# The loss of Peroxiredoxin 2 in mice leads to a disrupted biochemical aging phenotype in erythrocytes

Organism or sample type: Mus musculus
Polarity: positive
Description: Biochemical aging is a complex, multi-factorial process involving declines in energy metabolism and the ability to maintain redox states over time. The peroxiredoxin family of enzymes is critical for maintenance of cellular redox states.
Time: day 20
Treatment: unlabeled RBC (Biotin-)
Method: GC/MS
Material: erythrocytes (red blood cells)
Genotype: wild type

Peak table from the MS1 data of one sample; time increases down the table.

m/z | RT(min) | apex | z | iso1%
326.0 | 15.38 | 8.1e4 | - | -
204.0 | 15.38 | 6.8e4 | - | -
203.2 | 15.38 | 7.9e4 | - | -
430.2 | 15.38 | 8.2e4 | - | -
163.0 | 15.38 | 8.1e4 | - | -
210.1 | 15.38 | 7.7e4 | - | -
117.1 | 15.38 | 6.1e4 | - | -
280.4 | 15.39 | 1.3e5 | - | -
328.0 | 15.39 | 6.5e4 | - | -
205.5 | 15.39 | 1.4e5 | - | -
313.3 | 15.39 | 6.4e4 | - | -
428.8 | 15.41 | 1.1e5 | - | -
77.0 | 15.41 | 7.2e4 | - | -
195.1 | 15.41 | 6.6e4 | - | -
284.1 | 15.42 | 7.7e4 | - | -
355.1 | 15.42 | 1.5e5 | 1 | 40
249.0 | 15.43 | 1.3e5 | - | -
117.1 | 15.43 | 6.8e4 | - | -
135.1 | 15.43 | 9.9e4 | - | -
253.2 | 15.43 | 6.9e4 | - | -
132.5 | 15.44 | 1.6e5 | - | -
160.9 | 15.44 | 6.0e4 | - | -
59.1 | 15.44 | 9.1e4 | - | -
203.2 | 15.44 | 8.3e4 | - | -
55.2 | 15.44 | 7.6e4 | - | -
71.5 | 15.45 | 9.3e4 | - | -
342.1 | 15.46 | 1.9e5 | - | -
401.0 | 15.46 | 6.0e4 | - | -
340.5 | 15.46 | 1.6e5 | - | -
179.1 | 15.46 | 7.8e4 | - | -
266.3 | 15.46 | 6.7e4 | - | -
265.1 | 15.47 | 1.6e5 | - | -
89.2 | 15.47 | 7.0e4 | - | -
149.1 | 15.47 | 1.0e5 | - | -
134.8 | 15.47 | 7.8e4 | - | -
429.9 | 15.48 | 8.2e4 | - | -
96.3 | 15.48 | 1.7e5 | - | -
327.8 | 15.48 | 7.8e4 | 1 | 29
176.8 | 15.48 | 6.7e4 | - | -
328.1 | 15.48 | 7.8e4 | - | -
503.1 | 15.48 | 6.2e4 | - | -
280.6 | 15.49 | 2.3e5 | - | -
76.9 | 15.49 | 7.3e4 | - | -
269.1 | 15.49 | 6.9e4 | - | -
223.2 | 15.49 | 6.5e4 | - | -
192.0 | 15.49 | 1.1e5 | - | -
415.1 | 15.49 | 1.1e5 | - | -
71.2 | 15.49 | 7.3e4 | - | -
204.3 | 15.50 | 8.0e4 | - | -
133.9 | 15.50 | 6.7e4 | - | -
146.0 | 15.50 | 6.5e4 | - | -
220.2 | 15.50 | 6.2e4 | - | -
267.1 | 15.50 | 1.9e5 | - | -
251.1 | 15.50 | 8.8e4 | 1 | 24
431.4 | 15.51 | 6.6e4 | - | -
206.0 | 15.51 | 1.7e5 | - | -
132.2 | 15.51 | 1.0e5 | - | -
430.2 | 15.51 | 7.6e4 | - | -
145.4 | 15.52 | 6.3e4 | - | -
205.5 | 15.52 | 2.2e5 | - | -
280.5 | 15.53 | 1.7e5 | - | -
429.1 | 15.54 | 2.0e5 | 1 | 45
343.1 | 15.54 | 1.1e5 | - | -
146.4 | 15.54 | 1.2e5 | - | -
194.2 | 15.54 | 8.0e4 | - | -
190.1 | 15.54 | 6.2e4 | - | -
326.5 | 15.55 | 7.4e4 | - | -
195.1 | 15.55 | 6.5e4 | - | -
340.1 | 15.55 | 6.1e4 | - | -
325.5 | 15.55 | 7.2e4 | - | -
148.0 | 15.56 | 1.2e5 | - | -
339.4 | 15.56 | 1.0e5 | - | -
190.7 | 15.56 | 1.7e5 | - | -
204.1 | 15.56 | 9.3e4 | - | -
269.2 | 15.56 | 7.0e4 | - | -
356.1 | 15.56 | 6.2e4 | - | -
357.1 | 15.56 | 6.0e4 | 1 | 23
417.1 | 15.57 | 8.1e4 | - | -
131.1 | 15.57 | 7.2e4 | - | -
279.1 | 15.58 | 6.3e4 | - | -
209.9 | 15.58 | 6.3e4 | - | -
132.2 | 15.58 | 6.2e4 | - | -
190.3 | 15.58 | 7.7e4 | - | -
223.2 | 15.58 | 7.2e4 | - | -
416.1 | 15.58 | 6.3e4 | - | -
266.2 | 15.59 | 9.0e4 | - | -
89.1 | 15.59 | 7.1e4 | - | -
146.3 | 15.60 | 1.0e5 | - | -
72.3 | 15.61 | 2.0e5 | - | -
190.2 | 15.61 | 9.3e4 | - | -
415.1 | 15.61 | 1.1e5 | - | -
97.1 | 15.61 | 6.2e4 | - | -
209.9 | 15.61 | 6.7e4 | - | -
165.0 | 15.62 | 6.5e4 | - | -
197.2 | 15.62 | 6.4e4 | 1 | 21
284.1 | 15.62 | 7.4e4 | - | -
265.8 | 15.63 | 8.4e4 | - | -
95.1 | 15.63 | 7.1e4 | - | -
148.6 | 15.63 | 6.1e4 | - | -
177.1 | 15.63 | 1.1e5 | - | -
